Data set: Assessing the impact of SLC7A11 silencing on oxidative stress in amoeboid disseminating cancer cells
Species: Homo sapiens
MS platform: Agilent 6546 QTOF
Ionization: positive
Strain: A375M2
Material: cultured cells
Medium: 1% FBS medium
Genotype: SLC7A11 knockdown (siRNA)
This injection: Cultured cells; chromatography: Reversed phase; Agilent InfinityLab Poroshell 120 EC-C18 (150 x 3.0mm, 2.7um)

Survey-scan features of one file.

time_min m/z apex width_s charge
13.76 1135.917 5.2e3 26 -
13.76 311.266 5.0e3 5 -
13.79 1278.178 5.3e3 11 -
13.79 503.277 4.8e3 9 -
13.81 547.307 5.2e3 7 -
13.81 1277.774 4.6e3 6 -
13.83 434.841 1.2e4 201 -
13.83 450.807 7.8e3 193 -
13.83 547.301 5.5e3 8 -
13.84 456.822 8.3e3 116 -
13.86 588.824 6.4e3 19 -
13.86 226.178 6.0e3 4 -
13.86 626.767 5.3e3 73 -
13.86 198.183 4.6e3 4 -
13.89 118.927 5.2e3 170 -
13.89 418.882 4.5e3 9 -
13.94 196.915 8.3e3 9 -
13.94 424.107 8.3e3 5 -
13.94 410.816 4.5e3 134 -
13.96 471.216 1.3e4 12 1
13.96 1208.889 5.4e3 8 -
13.96 1211.579 4.6e3 5 -
13.98 471.179 1.4e4 5 1
13.98 1208.594 8.6e3 6 -
13.98 1208.736 8.6e3 9 -
13.98 1208.578 8.1e3 8 -
13.98 1208.451 7.0e3 7 -
13.98 1208.299 6.2e3 5 -
13.98 1208.859 5.8e3 9 -
13.98 1409.689 5.6e3 7 -
13.98 1410.183 4.6e3 9 -
13.99 1208.727 8.0e3 6 -
13.99 1208.874 7.9e3 10 -
13.99 1209.025 6.2e3 8 -
13.99 1409.853 5.6e3 5 2
13.99 1211.880 5.5e3 9 -
13.99 396.883 4.7e3 12 -
14.01 1209.157 6.2e3 5 -
14.01 1209.006 5.5e3 9 -
14.01 1409.521 4.5e3 6 2
14.03 341.154 7.3e3 13 -
14.03 626.775 4.6e3 25 -
14.04 420.206 1.2e4 6 -
14.04 258.880 9.0e3 240 -
14.04 221.188 5.0e3 26 -
14.08 186.220 1.4e4 6 -
14.08 1136.043 4.5e3 11 -
14.09 396.894 6.2e3 81 -
14.11 263.123 7.9e3 6 -
14.13 654.764 4.7e3 49 -
14.16 355.329 4.9e3 5 -
14.16 247.203 4.6e3 20 -
14.24 447.289 1.7e4 15 1
14.24 202.214 1.0e4 6 -
14.24 610.808 5.0e3 8 -
14.24 475.325 4.6e3 9 -
14.26 235.204 6.5e3 13 -
14.26 289.138 6.0e3 9 -
14.28 394.850 5.8e3 83 -
14.28 490.294 4.5e3 9 -
14.29 594.841 4.6e3 31 -
14.31 497.342 5.9e3 6 -
14.33 196.915 7.5e3 8 -
14.34 514.296 1.7e4 4 1
14.34 424.108 1.2e4 5 -
14.36 267.117 5.4e3 6 -
14.39 360.271 1.7e4 5 -
14.39 589.448 1.4e4 6 1
14.39 320.850 5.4e3 189 -
14.41 519.320 5.6e3 40 -
14.43 355.329 9.7e3 6 -
14.44 348.185 5.2e3 4 -
14.46 467.392 8.6e3 4 -
14.46 566.836 5.0e3 10 -
14.48 235.128 7.2e3 12 -
14.48 163.107 6.6e3 5 -
14.48 270.276 6.0e3 5 -
14.48 146.080 5.2e3 4 -
14.48 311.189 5.2e3 22 -
14.48 566.841 5.0e3 47 -
14.48 446.370 4.7e3 5 -
14.51 608.229 2.3e4 6 1
14.51 626.240 1.5e4 6 1
14.51 332.597 7.9e3 6 -
14.51 664.197 6.1e3 6 -
14.51 710.192 5.5e3 5 -
14.51 840.148 4.8e3 5 -
14.51 323.592 4.6e3 6 -
14.53 321.144 1.1e4 6 -
14.53 336.176 8.4e3 6 -
14.53 676.747 4.8e3 63 -
14.54 281.097 5.3e3 8 -
14.56 462.839 5.1e3 57 -
14.58 337.195 8.5e3 7 -
14.58 334.292 4.5e3 5 -
14.59 497.339 7.4e3 47 -
14.59 396.883 5.1e3 6 -
14.59 299.107 4.8e3 6 -
14.61 523.176 2.1e4 5 1
14.61 518.317 1.2e4 57 -
